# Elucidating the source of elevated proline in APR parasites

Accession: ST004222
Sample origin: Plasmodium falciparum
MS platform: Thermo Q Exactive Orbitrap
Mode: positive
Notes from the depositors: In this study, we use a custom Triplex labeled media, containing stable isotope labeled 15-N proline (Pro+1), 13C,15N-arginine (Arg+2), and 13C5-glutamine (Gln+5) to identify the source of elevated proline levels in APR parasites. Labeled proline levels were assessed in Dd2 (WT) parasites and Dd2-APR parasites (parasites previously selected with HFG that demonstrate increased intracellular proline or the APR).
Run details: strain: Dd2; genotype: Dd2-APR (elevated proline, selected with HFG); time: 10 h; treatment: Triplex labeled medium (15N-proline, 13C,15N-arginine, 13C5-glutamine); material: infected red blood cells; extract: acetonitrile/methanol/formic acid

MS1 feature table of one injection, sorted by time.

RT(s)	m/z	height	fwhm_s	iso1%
851	757.053	7.2e5	7	-
851	719.052	3.0e5	1	75
851	722.198	2.4e5	3	56
851	754.096	1.8e5	4	-
851	688.323	3.6e5	1	-
851	658.875	2.3e5	4	-
852	719.145	3.0e5	2	-
852	718.953	1.7e5	5	-
852	756.502	4.0e5	3	-
852	757.655	3.7e5	5	-
852	720.528	2.9e5	2	-
852	718.715	2.1e5	5	-
852	755.453	2.0e5	2	-
852	720.669	3.1e5	1	-
852	755.850	1.7e5	2	-
852	720.379	2.5e5	2	-
852	719.671	2.0e5	2	-
853	687.780	2.2e5	5	-
853	753.600	2.0e5	3	-
853	687.732	2.7e5	3	-
853	756.347	2.2e5	2	-
853	756.598	2.0e5	1	-
853	718.480	1.7e5	5	-
854	754.701	2.1e5	4	-
854	719.146	2.8e5	1	-
854	757.702	2.2e5	2	-
854	688.321	3.9e5	3	-
854	658.609	2.2e5	2	-
854	739.971	2.1e5	6	-
854	720.386	2.0e5	7	75
854	719.336	2.0e5	6	-
854	721.769	1.9e5	2	-
854	755.251	1.9e5	3	61
855	721.717	2.5e5	2	-
855	719.287	1.7e5	6	-
855	658.700	3.3e5	4	-
855	756.653	2.6e5	3	-
855	755.002	2.1e5	8	-
855	754.405	2.0e5	1	-
855	718.431	1.8e5	2	-
855	720.288	2.3e5	8	-
855	658.482	1.9e5	3	-
855	718.239	1.8e5	3	-
856	720.379	2.5e5	2	-
856	754.349	2.2e5	1	-
856	719.145	1.9e5	2	-
856	756.552	2.6e5	5	-
856	756.502	2.5e5	3	-
856	756.601	2.3e5	3	-
856	688.776	2.8e5	2	-
857	719.049	1.8e5	6	-
857	717.812	1.7e5	2	-
858	719.713	1.7e5	4	-
858	658.613	2.8e5	3	-
858	754.451	1.7e5	2	-
859	658.483	2.2e5	1	-
859	718.763	2.1e5	2	-
860	688.504	3.1e5	3	-
860	757.004	1.9e5	2	-
862	658.571	1.7e5	2	-
862	722.289	2.1e5	1	-
862	720.957	1.9e5	1	50
862	718.523	2.2e5	3	-
864	756.500	2.0e5	2	-
865	720.526	2.4e5	3	-
866	755.103	1.8e5	2	-
866	720.623	2.0e5	2	-
866	757.052	1.9e5	4	-
866	756.401	1.7e5	2	-
867	721.099	5.5e5	1	-
868	720.434	2.1e5	1	-
868	77.038	4.1e5	7	-
868	721.051	2.2e5	4	-
871	77.038	3.6e5	1	-
871	721.289	3.8e5	6	-
872	721.481	2.5e5	1	-
873	77.038	3.8e5	3	-
873	688.458	2.1e5	1	-
879	688.641	2.1e5	2	-
881	721.576	1.7e5	2	-
882	721.385	2.1e5	4	-
883	721.098	1.9e5	3	-
884	735.721	2.1e5	1	-
884	735.865	2.0e5	3	-
884	736.008	1.7e5	2	-
886	772.557	1.7e5	6	-
887	735.768	1.8e5	2	-
887	735.911	2.3e5	2	-
888	735.815	2.0e5	2	-
889	736.054	1.8e5	5	-
889	772.506	1.9e5	1	-
889	772.658	2.0e5	2	-
889	735.864	1.9e5	5	-
889	721.433	1.7e5	2	-
891	77.038	3.9e5	15	-
892	735.910	1.7e5	1	-
896	721.147	1.9e5	1	-
897	100.079	1.7e5	3	-
898	721.386	1.9e5	2	-
910	141.959	6.9e5	62	-
